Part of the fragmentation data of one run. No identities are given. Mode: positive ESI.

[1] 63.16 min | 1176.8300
[423.053,57] [548.595,51] [654.581,51] [690.769,75] [838.249,44] [1014.837,999] [1015.921,334] [1065.079,61] [1159.016,354]

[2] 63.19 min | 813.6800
[184.051,999] [650.910,25] [651.801,48] [795.825,280]

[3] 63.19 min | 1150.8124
[464.862,267] [519.378,555] [520.648,287] [539.649,286] [540.524,362] [548.518,829] [563.613,253] [574.729,408] [575.820,421] [614.504,288] [618.455,249] [634.819,483] [646.206,456] [646.916,999] [663.850,712] [664.820,935] [727.495,402] [786.693,433] [807.101,279] [846.934,366] [917.272,386] [952.920,275] [989.049,307] [996.194,255] [1076.919,518] [1106.987,547] [1132.960,894] [1134.002,334]

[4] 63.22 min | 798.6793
[183.987,175] [309.309,89] [459.439,55] [618.681,41] [636.786,28] [657.662,999] [738.908,22] [739.689,100] [740.878,27] [780.801,221] [781.759,23]

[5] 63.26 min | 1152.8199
[276.106,238] [503.258,246] [514.440,323] [522.530,417] [529.475,343] [548.456,700] [550.281,562] [563.465,259] [565.349,361] [566.338,643] [583.606,247] [628.781,234] [639.638,384] [666.854,366] [762.065,242] [785.010,431] [828.753,549] [960.714,305] [991.203,793] [1041.245,924] [1065.325,283] [1068.021,234] [1108.467,394] [1116.271,310] [1120.847,406] [1123.235,302] [1135.276,999] [1135.905,260]

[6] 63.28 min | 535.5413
[123.089,29] [125.154,24] [139.146,25] [149.099,29] [151.139,23] [163.181,23] [165.173,26] [177.173,23] [191.193,26] [205.204,28] [265.320,33] [267.307,24] [268.290,56] [269.243,35] [270.335,41] [283.337,33] [311.385,33] [353.421,31] [367.377,44] [409.498,34] [465.566,26] [479.530,78] [491.556,25] [493.721,69] [499.541,185] [516.589,155] [517.594,999] [518.605,54]

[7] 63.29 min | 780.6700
[250.260,26] [264.240,519] [264.904,32] [354.392,29] [390.362,223] [391.432,93] [392.375,27] [588.765,51] [600.646,999] [601.456,43] [602.682,164] [618.702,295] [655.760,30] [721.643,40] [737.659,50] [745.689,25] [762.747,73]

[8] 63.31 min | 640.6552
[264.268,313] [265.252,115] [270.279,56] [282.279,465] [284.294,61] [296.331,219] [299.318,54] [300.289,481] [318.300,200] [340.357,170] [352.393,306] [380.425,91] [426.430,264] [440.445,114] [450.503,79] [464.518,84] [496.508,237] [510.524,212] [524.539,130] [538.554,115] [552.570,111] [566.586,144] [580.601,190] [594.617,212] [604.599,161] [606.652,52] [622.605,681] [640.660,999]

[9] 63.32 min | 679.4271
[95.085,43] [109.101,47] [123.117,41] [184.072,98] [252.036,34] [264.266,64] [282.278,116] [292.299,264] [293.283,103] [297.792,33] [300.289,119] [309.280,53] [310.310,327] [311.314,72] [328.320,395] [329.323,88] [368.386,144] [377.942,33] [406.901,36] [455.178,185] [511.242,999] [558.071,33] [595.378,31] [613.242,32] [624.647,70] [660.660,132] [661.667,147] [675.489,42]

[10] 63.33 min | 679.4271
[328.378,26] [511.359,31] [567.388,351] [622.186,30] [623.414,999] [624.318,34] [660.822,88] [661.766,73]

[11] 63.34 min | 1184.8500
[469.436,74] [498.396,58] [559.548,146] [565.382,59] [574.415,95] [597.392,104] [681.014,153] [696.961,67] [697.960,115] [816.699,82] [826.870,71] [850.790,80] [860.958,151] [870.667,56] [920.780,105] [1022.097,56] [1022.871,999] [1023.911,333] [1031.538,86] [1052.905,107] [1071.047,69] [1072.164,92] [1095.824,63] [1098.064,65] [1109.220,60] [1126.987,63] [1167.183,375] [1168.208,144]

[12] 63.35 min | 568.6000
[239.236,7] [240.239,7] [267.268,189] [268.271,213] [269.274,37] [280.299,7] [281.302,8] [295.319,6] [296.330,52] [298.310,11] [299.313,7] [300.325,30] [301.329,11] [312.325,27] [313.329,25] [549.578,64] [550.587,32] [568.601,999]

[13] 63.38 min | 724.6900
[340.118,355] [350.784,74] [361.412,60] [364.292,192] [390.436,95] [423.440,46] [436.862,70] [465.716,58] [498.570,82] [508.261,128] [531.646,63] [538.765,102] [600.885,125] [605.716,73] [626.647,79] [627.569,166] [664.646,125] [666.820,540] [669.770,123] [679.501,154] [681.717,416] [682.638,55] [688.786,79] [689.944,223] [705.930,289] [706.793,999] [707.782,610] [708.607,425]

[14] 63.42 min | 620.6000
[264.272,72] [356.410,50] [590.671,209] [602.675,999] [603.429,44]

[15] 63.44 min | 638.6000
[267.315,68] [281.317,82] [282.308,74] [283.305,578] [284.255,41] [296.364,57] [323.378,94] [341.390,370] [372.427,39] [396.425,25] [550.747,23] [564.884,28] [578.777,28] [580.740,27] [582.074,26] [592.909,20] [602.872,42] [603.647,180] [604.829,217] [619.756,107] [620.746,999] [621.714,214]

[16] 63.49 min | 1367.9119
[292.330,266] [520.697,748] [522.338,251] [545.691,319] [547.690,196] [556.689,200] [626.431,320] [651.882,212] [679.009,230] [785.799,406] [821.218,860] [848.852,288] [850.786,446] [868.804,374] [886.139,301] [972.054,213] [999.653,348] [1001.991,320] [1088.436,247] [1146.228,350] [1163.571,363] [1164.973,372] [1206.152,233] [1292.830,215] [1308.170,999] [1338.758,327] [1350.440,457] [1351.402,283]

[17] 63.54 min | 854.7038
[125.000,71] [146.981,32] [184.073,999] [185.076,88] [670.604,26] [671.612,240] [795.612,25]

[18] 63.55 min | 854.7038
[184.040,139] [185.038,21] [669.768,41] [671.761,49] [711.610,30] [712.801,34] [713.771,331] [714.925,27] [742.818,77] [767.570,56] [794.916,148] [795.760,999] [796.803,42] [836.112,49] [836.865,299] [837.801,127]

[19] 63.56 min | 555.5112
[145.039,58] [158.097,21] [173.065,251] [201.105,999] [201.949,40] [203.126,29] [217.201,30] [219.214,69] [255.306,25] [499.420,95] [519.611,27] [520.674,61] [536.676,57] [537.609,206] [538.680,146]

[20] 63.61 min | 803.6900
[184.081,999] [185.039,63] [662.793,25] [784.837,23] [785.841,184]

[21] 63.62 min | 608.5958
[284.271,32] [309.380,124] [324.375,30] [356.422,48] [496.340,50] [548.698,53] [550.595,30] [551.538,79] [552.416,549] [562.638,46] [572.804,37] [573.715,34] [589.874,305] [590.794,999] [591.688,545]

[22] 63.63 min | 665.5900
[109.100,44] [151.893,34] [165.864,34] [179.227,34] [309.278,303] [310.281,243] [311.294,286] [312.297,146] [316.984,37] [319.688,36] [334.363,33] [341.302,48] [364.287,40] [433.954,49] [495.257,57] [496.267,310] [497.271,477] [502.954,33] [535.465,43] [552.331,368] [553.333,999] [589.226,47] [608.395,125] [609.395,585] [630.546,43] [633.571,278] [647.654,68] [648.545,110]

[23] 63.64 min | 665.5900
[271.203,22] [289.231,71] [290.286,60] [309.251,144] [310.312,42] [311.289,192] [312.328,36] [341.276,160] [342.320,197] [363.337,91] [364.393,117] [552.425,60] [553.502,144] [607.761,33] [608.544,210] [609.509,878] [610.486,34] [629.968,55] [630.657,553] [633.754,136] [646.759,62] [647.769,242] [648.693,999]

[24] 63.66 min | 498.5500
[479.743,999] [480.747,93]

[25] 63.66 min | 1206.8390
[453.510,74] [528.677,59] [566.896,66] [568.406,70] [578.363,150] [604.373,91] [620.603,83] [630.397,105] [640.765,123] [645.591,105] [646.784,71] [648.461,82] [837.672,90] [893.995,64] [931.150,58] [951.640,56] [955.106,52] [1040.944,67] [1042.899,94] [1043.990,519] [1045.015,999] [1046.048,94] [1088.236,61] [1094.122,105] [1131.496,56] [1163.471,55] [1188.935,331] [1190.320,70]

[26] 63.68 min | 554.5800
[97.101,35] [99.084,20] [101.916,22] [105.988,23] [115.913,21] [123.116,32] [144.837,23] [173.095,57] [201.127,915] [219.137,115] [243.945,22] [272.295,32] [386.114,28] [391.924,27] [536.574,45] [554.588,999]

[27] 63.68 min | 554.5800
[145.055,48] [155.102,28] [158.110,37] [173.042,290] [201.211,999] [203.158,22] [217.030,33] [219.168,75] [255.221,23] [309.296,22] [478.708,21] [479.557,80] [491.451,27] [498.507,26] [499.376,32] [508.765,25] [518.503,31] [519.603,185] [535.634,75] [536.646,239] [537.558,649]

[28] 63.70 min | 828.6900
[184.036,999] [185.003,138] [544.397,38] [612.739,34] [629.676,27] [643.772,95] [648.729,26] [666.816,62] [686.618,63] [687.821,469] [696.927,26] [741.103,21] [750.922,30] [766.893,22] [768.742,25] [769.653,56] [810.851,420] [811.647,33]

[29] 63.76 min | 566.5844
[239.248,110] [268.251,130] [298.333,60] [301.009,30] [510.462,29] [531.709,23] [536.792,21] [547.841,43] [548.703,999] [549.609,154]

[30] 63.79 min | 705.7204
[184.080,417] [185.115,69] [340.297,37] [364.346,57] [365.355,126] [366.367,103] [367.309,57] [392.479,138] [393.452,151] [421.480,41] [469.663,37] [564.753,137] [579.604,46] [607.649,36] [645.086,35] [645.759,94] [646.665,55] [647.811,75] [648.914,50] [649.645,223] [658.959,43] [659.854,43] [660.812,50] [669.799,118] [673.757,92] [686.921,378] [687.823,999] [688.772,202]

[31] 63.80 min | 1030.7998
[420.460,107] [426.449,135] [428.383,514] [430.385,217] [431.316,110] [444.361,209] [446.184,176] [448.411,438] [468.400,110] [470.434,95] [559.663,89] [623.600,101] [625.754,251] [687.829,121] [692.664,181] [721.662,132] [723.605,802] [749.739,318] [752.102,244] [762.895,96] [776.845,125] [941.152,105] [950.408,108] [970.985,289] [987.204,110] [1011.970,149] [1013.016,999] [1013.973,271]

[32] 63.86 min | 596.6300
[217.178,28] [295.363,419] [301.362,48] [325.394,54] [340.389,50] [344.377,73] [550.723,30] [560.629,43] [577.804,214] [578.785,999] [579.805,48]

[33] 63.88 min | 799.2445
[184.034,999] [185.040,36] [365.332,39] [434.462,30] [454.509,29] [516.683,36] [547.456,80] [560.638,80] [587.665,33] [599.780,28] [615.624,39] [638.791,28] [658.736,374] [659.711,793] [660.424,36] [675.728,32] [688.188,52] [699.871,40] [700.922,34] [702.845,32] [736.084,34] [739.959,75] [740.795,125] [743.484,57] [753.905,46] [757.659,41] [781.837,410] [782.879,248]

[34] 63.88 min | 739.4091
[340.070,225] [365.422,999] [366.266,23] [606.745,20] [614.789,48] [619.781,35] [681.843,31] [683.734,62] [721.015,139] [722.280,589] [723.097,25]

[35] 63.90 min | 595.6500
[217.122,48] [239.226,444] [240.217,137] [267.247,999] [268.237,484] [269.029,29] [272.336,55] [282.312,23] [296.335,562] [297.238,23] [300.338,125] [311.336,32] [323.338,613] [324.325,453] [325.233,27] [327.273,22] [328.389,171] [329.389,114] [356.417,59] [535.548,21] [539.706,34] [559.729,25] [565.702,48] [576.693,310] [577.664,735] [578.758,183]

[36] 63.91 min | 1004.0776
[295.281,24] [326.109,28] [392.384,46] [393.213,26] [417.416,67] [418.399,24] [419.272,37] [426.456,29] [430.454,29] [444.299,31] [448.406,124] [496.711,999] [508.665,802] [632.630,31] [641.734,39] [679.955,74] [811.951,25] [852.052,30] [854.087,22] [863.944,27] [923.060,40] [929.987,84] [943.922,75] [959.125,29] [959.998,42] [971.922,69] [985.970,284] [986.937,134]

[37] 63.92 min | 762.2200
[149.044,264] [151.041,71] [167.055,114] [184.073,999] [185.076,127] [221.083,109] [223.080,79] [225.042,102] [227.038,62] [239.094,77] [281.050,109] [282.051,67] [283.047,131] [299.061,250] [300.061,166] [301.058,265] [302.059,69] [343.014,76] [346.973,76] [357.066,114] [359.030,84] [360.027,111] [361.025,261] [362.025,79] [363.022,83] [417.033,128] [418.033,84] [419.030,83]

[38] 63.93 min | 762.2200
[184.024,531] [185.085,119] [223.084,70] [281.043,725] [282.042,483] [283.019,999] [284.057,312] [285.046,221] [342.029,115] [343.022,150] [344.036,73] [356.183,120] [357.091,118] [358.068,79] [417.129,91] [418.177,76] [429.206,159] [430.135,250] [431.118,591] [432.196,335] [433.103,457] [503.248,112] [504.207,269] [505.186,930] [506.169,748] [507.163,965] [620.747,236] [745.003,155]

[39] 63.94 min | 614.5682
[118.122,86] [292.299,40] [357.353,31] [385.387,32] [496.544,193] [497.547,999] [551.595,41] [558.415,90]

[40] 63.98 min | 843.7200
[184.050,999] [185.063,249] [186.081,80] [657.851,24] [658.712,126] [825.044,20] [825.859,366]

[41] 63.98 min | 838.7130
[146.981,145] [184.073,70] [207.998,30] [654.612,129] [655.618,999] [778.603,30] [779.610,445]

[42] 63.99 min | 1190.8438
[437.356,256] [463.658,222] [558.576,407] [566.467,183] [578.308,186] [579.937,312] [582.441,175] [586.686,598] [587.587,428] [588.583,192] [604.544,708] [615.090,536] [631.528,164] [684.967,312] [686.082,172] [703.737,640] [704.912,999] [839.158,402] [1027.931,235] [1028.942,689] [1036.295,227] [1061.076,185] [1078.548,252] [1079.255,703] [1092.979,212] [1131.144,422] [1172.668,900] [1173.326,378]

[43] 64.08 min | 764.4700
[149.044,447] [151.041,351] [167.055,226] [184.073,558] [221.084,173] [223.079,233] [225.042,179] [227.037,208] [241.091,183] [281.050,214] [283.047,374] [299.060,382] [300.060,359] [301.057,999] [302.059,436] [303.054,477] [357.066,254] [358.068,307] [359.061,316] [361.024,431] [362.025,305] [363.022,402] [417.035,317] [418.032,335] [419.030,605] [431.082,185] [432.085,190] [433.084,250]

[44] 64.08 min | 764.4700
[184.026,86] [281.018,124] [282.149,105] [283.051,329] [284.048,160] [285.065,143] [286.094,42] [322.056,225] [323.031,47] [344.091,46] [357.171,50] [389.420,165] [390.405,422] [407.472,430] [408.430,999] [409.174,41] [431.098,105] [432.183,120] [433.186,195] [434.221,57] [505.178,78] [506.230,116] [507.174,347] [508.259,155] [509.148,141] [640.784,53] [745.891,125] [747.246,562]

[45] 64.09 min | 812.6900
[184.024,277] [208.029,39] [390.285,145] [391.329,189] [392.359,99] [419.478,24] [421.460,42] [422.452,64] [545.557,67] [605.789,67] [614.916,21] [627.809,45] [632.743,204] [650.750,96] [671.726,145] [725.714,118] [752.555,24] [753.783,126] [756.597,91] [794.781,999] [795.561,49]

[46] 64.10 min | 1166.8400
[443.521,130] [489.402,125] [549.631,153] [562.635,207] [573.118,271] [585.542,175] [590.967,209] [603.734,219] [606.506,292] [633.561,242] [638.699,384] [648.697,131] [660.947,442] [661.980,253] [663.036,338] [664.080,142] [676.987,249] [678.821,370] [702.646,246] [728.445,319] [780.639,172] [853.788,231] [867.710,247] [873.995,141] [881.730,124] [1005.527,142] [1095.193,222] [1149.262,999]

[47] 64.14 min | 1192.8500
[309.286,149] [502.490,145] [564.378,416] [567.700,159] [588.592,159] [603.813,197] [604.879,177] [618.745,223] [657.804,198] [704.255,191] [817.026,296] [826.844,262] [853.907,470] [954.065,184] [972.453,183] [996.029,175] [1081.206,366] [1101.105,221] [1119.188,206] [1120.118,286] [1130.921,307] [1133.195,439] [1133.878,250] [1135.350,215] [1136.945,167] [1161.243,584] [1174.147,149] [1175.168,999]

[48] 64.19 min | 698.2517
[149.045,626] [167.055,275] [209.011,36] [221.084,999] [225.042,943] [227.022,60] [239.094,719] [281.050,282] [285.009,29] [295.102,457] [299.061,604] [313.113,96] [355.069,115] [359.028,35] [369.121,206]

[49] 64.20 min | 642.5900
[262.253,105] [264.268,911] [292.299,851] [297.334,106] [352.392,279] [353.396,680] [354.399,345] [398.398,324] [399.402,999] [400.405,820] [408.455,180] [409.458,340] [410.462,407] [413.416,73] [414.418,76] [427.435,87] [454.459,231] [455.464,859] [456.468,814] [469.479,168] [470.482,337] [484.496,56] [512.509,52] [540.572,60] [568.597,78] [582.607,85] [608.663,160] [624.671,194]

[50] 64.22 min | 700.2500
[149.044,772] [150.043,77] [151.041,115] [167.055,357] [169.052,69] [221.084,999] [222.084,274] [223.080,301] [225.042,933] [226.042,281] [227.038,304] [239.094,721] [240.095,204] [241.091,240] [281.050,225] [282.052,71] [283.047,115] [295.103,334] [296.103,152] [297.100,213] [299.061,490] [300.061,206] [301.058,283] [313.112,67] [355.068,62] [369.121,125] [370.122,75] [371.119,119]

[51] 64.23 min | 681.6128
[645.779,70] [662.764,246] [663.761,999] [664.517,46]

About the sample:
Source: Homo sapiens
Instrument: LTQ Orbitrap Velos
Study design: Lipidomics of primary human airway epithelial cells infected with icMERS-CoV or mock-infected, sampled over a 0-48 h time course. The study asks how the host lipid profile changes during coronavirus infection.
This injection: material: primary human airway epithelial cells; method: lipidomics LC-MS/MS positive mode, HSS T3 column, LTQ Orbitrap Velos; time: 48 h; treatment: mock infection
Project: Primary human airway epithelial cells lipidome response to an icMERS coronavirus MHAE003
